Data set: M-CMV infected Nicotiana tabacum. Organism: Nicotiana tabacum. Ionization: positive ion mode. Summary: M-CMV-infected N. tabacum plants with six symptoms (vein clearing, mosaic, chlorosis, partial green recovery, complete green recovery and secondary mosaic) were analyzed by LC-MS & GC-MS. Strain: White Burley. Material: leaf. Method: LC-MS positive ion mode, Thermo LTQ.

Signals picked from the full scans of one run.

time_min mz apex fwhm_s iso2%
0.02 154.8 4.2e5 2 -
0.02 136.9 2.5e5 2 -
0.02 164.9 8.2e4 2 -
0.54 194.1 1.3e5 5 -
0.54 248.0 9.5e4 5 -
0.55 148.9 4.6e5 5 -
0.55 219.9 3.1e5 5 -
0.55 183.9 2.2e5 5 -
0.55 262.8 1.8e5 4 -
0.55 106.0 1.2e5 5 -
0.55 107.0 9.8e4 5 -
0.55 194.8 6.8e5 4 -
0.55 119.0 3.8e5 5 -
0.55 178.9 3.0e5 5 -
0.55 133.0 2.4e5 5 -
0.55 250.6 2.3e5 5 27
0.55 248.8 1.8e5 5 -
0.56 122.9 7.2e6 5 14
0.56 138.8 4.0e6 5 2
0.56 150.9 3.4e6 5 -
0.56 146.1 1.5e6 5 -
0.56 152.9 1.0e6 5 -
0.56 180.8 9.2e5 5 -
0.56 156.8 3.0e5 5 -
0.56 232.9 2.8e5 5 -
0.56 135.0 1.7e5 4 -
0.56 249.9 1.4e5 4 -
0.56 246.9 1.2e5 4 -
0.57 166.7 4.6e6 5 -
0.57 136.8 1.7e6 5 -
0.57 218.8 9.8e5 5 -
0.57 164.8 8.6e5 5 -
0.57 152.0 7.5e5 4 -
0.57 105.0 7.2e5 5 -
0.57 234.8 7.0e5 5 -
0.57 120.9 6.6e5 4 -
0.57 220.9 3.2e5 5 16
0.57 142.9 1.1e5 4 -
0.57 184.6 5.8e5 5 -
0.57 89.0 3.7e5 6 -
0.57 234.1 2.4e5 5 -
0.57 156.1 1.9e5 4 -
0.57 134.2 8.8e4 5 -
0.58 138.1 8.3e5 6 -
0.58 180.1 2.0e5 7 -
0.58 212.6 9.4e4 5 -
0.59 236.9 1.3e5 7 -
0.62 186.8 9.4e4 3 -
0.62 112.0 1.2e5 4 -
0.62 336.9 9.0e4 2 -
0.63 206.9 9.2e5 2 -
0.63 290.9 7.4e5 1 -
0.63 374.8 3.7e5 1 -
0.63 458.8 2.3e5 1 -
0.63 628.7 9.7e4 2 -
0.63 710.5 7.5e4 2 -
0.64 168.8 1.3e6 2 -
0.64 376.9 1.3e5 2 -
0.64 534.9 1.1e5 2 -
0.64 460.9 1.1e5 2 -
0.64 542.8 1.1e5 2 -
0.64 618.8 9.0e4 2 -
0.64 616.6 7.7e4 2 -
0.64 209.0 4.6e5 1 16
0.64 112.9 3.7e5 1 -
0.64 196.9 2.0e5 1 -
0.64 283.0 1.9e5 1 30
0.64 280.9 1.8e5 1 -
0.64 114.9 1.8e5 2 -
0.64 84.9 1.6e5 4 -
0.64 198.9 1.3e5 1 -
0.64 189.1 1.2e5 2 -
0.64 366.9 1.1e5 2 -
0.64 364.6 9.2e4 2 -
0.64 450.9 9.2e4 3 -
0.64 608.8 9.1e4 1 -
0.65 171.0 2.0e6 1 7
0.65 175.2 1.0e6 1 -
0.65 185.1 6.5e5 1 -
0.65 341.0 2.0e5 2 -
0.65 325.3 1.5e5 1 -
0.65 265.2 9.4e4 3 -
0.65 223.1 7.7e4 1 -
0.66 133.0 5.0e6 1 -
0.66 279.0 8.3e5 2 -
0.66 225.1 4.8e5 1 -
0.66 147.0 1.0e7 2 -
0.66 292.9 1.2e6 2 -
0.66 90.0 1.1e5 2 -
0.67 104.0 4.4e6 2 12
0.67 357.1 1.5e5 3 -
0.68 148.0 1.8e6 2 -
0.68 120.0 1.3e6 2 -
0.68 170.0 4.7e5 3 -
0.68 307.0 2.5e5 2 -
0.68 202.0 1.8e5 3 -
0.68 187.9 1.5e5 2 -
0.68 334.9 1.2e5 2 -
0.68 339.2 1.0e5 2 -
0.68 356.2 1.0e5 2 -
0.68 375.1 7.7e4 2 -
0.69 84.0 2.2e5 2 -
0.70 205.1 8.3e5 4 7
0.70 265.1 2.0e5 2 -
0.70 177.1 1.5e5 3 -
0.70 204.2 1.3e5 4 -
0.70 145.0 1.3e5 3 -
0.70 325.1 1.1e5 2 -
0.70 181.1 7.6e4 8 -
0.71 198.0 1.0e6 2 3
0.71 163.0 4.4e5 3 -
0.71 169.1 2.9e5 2 -
0.71 309.2 1.6e5 2 -
0.71 159.0 1.2e5 2 -
0.71 176.1 1.0e5 2 -
0.71 194.7 8.7e4 2 -
0.71 180.1 8.2e4 4 -
0.72 118.1 5.6e5 2 -
0.72 137.0 2.3e5 2 -
0.73 138.1 3.0e5 2 -
0.73 242.2 2.1e5 1 -
0.73 100.1 1.2e5 2 -
0.73 154.1 1.0e5 3 -
0.73 191.1 4.8e5 2 -
0.73 374.3 1.9e5 3 -
0.73 93.0 1.7e5 3 2
0.73 160.1 1.6e5 2 -
0.73 357.4 1.4e5 2 8
0.75 231.0 2.0e5 2 -
0.75 134.1 1.3e5 2 -
0.75 116.0 1.6e6 2 -
0.75 434.1 5.1e5 2 5
0.75 417.0 1.2e5 3 6
0.75 150.1 1.0e5 2 -
0.76 86.0 4.8e5 2 -
0.76 193.1 1.9e5 3 -
0.77 272.1 3.1e5 2 -
0.77 226.1 4.4e5 3 5
0.78 98.0 5.2e5 2 -
0.79 286.1 9.7e5 3 3
0.79 224.9 8.1e4 2 -
0.80 118.0 3.7e5 2 -
0.80 274.2 1.5e5 2 -
0.80 210.1 1.7e6 2 2
0.81 131.1 5.8e5 2 -
0.82 104.0 1.7e5 2 -
0.82 175.2 6.8e5 2 -
0.82 360.1 3.4e5 2 4
0.82 174.2 2.1e5 2 -
0.83 335.2 2.1e5 2 3
0.84 255.1 5.8e5 2 3
0.84 168.0 1.2e5 3 -
0.84 277.3 3.9e5 2 -
0.84 144.0 1.6e5 2 -
0.85 179.2 1.2e5 2 -
0.86 150.1 3.1e5 2 -
0.86 133.0 7.7e4 10 -
0.86 272.3 1.2e5 2 -
0.87 330.2 2.0e5 2 5
0.88 102.0 1.5e6 2 -
0.88 84.0 1.2e6 2 -
0.88 152.0 1.4e6 3 -
0.88 135.0 1.9e5 2 -
0.89 322.0 1.5e5 3 6
0.90 161.1 1.6e5 2 -
0.90 340.1 8.8e4 3 -
0.92 136.0 4.7e6 2 -
0.95 163.1 3.1e5 3 -
0.96 146.1 9.2e5 2 -
0.96 118.0 3.5e6 2 1
0.96 244.0 3.5e5 2 -
0.96 234.9 1.2e5 2 -
0.98 95.9 1.2e5 2 -
0.99 130.0 2.3e5 2 -
1.00 256.1 5.1e5 2 3
1.00 242.1 8.8e4 2 -
1.06 132.1 6.4e5 2 -
1.06 168.0 2.7e5 3 -
1.09 170.0 4.9e6 2 1
1.09 338.9 3.2e5 2 -
1.10 149.1 3.1e6 2 -
1.10 296.9 1.4e5 2 -
1.10 130.1 9.5e4 2 -
1.11 240.2 8.2e5 2 -
1.11 102.1 2.1e5 2 -
1.12 153.0 2.2e7 2 5
1.12 304.2 3.5e5 2 -
1.13 304.8 1.1e6 2 11
1.13 124.1 1.0e5 2 -
1.14 150.1 5.2e5 2 -
1.15 179.1 2.6e5 2 -
1.15 356.0 8.5e4 2 -
1.15 114.2 8.3e4 2 -
1.16 195.2 1.4e5 2 -
1.16 235.8 1.3e5 6 -
1.17 163.1 8.9e7 2 1
1.17 324.8 5.2e6 2 2
1.17 324.0 1.5e6 2 -
1.17 361.0 3.4e5 2 26
1.17 323.1 2.7e5 2 -
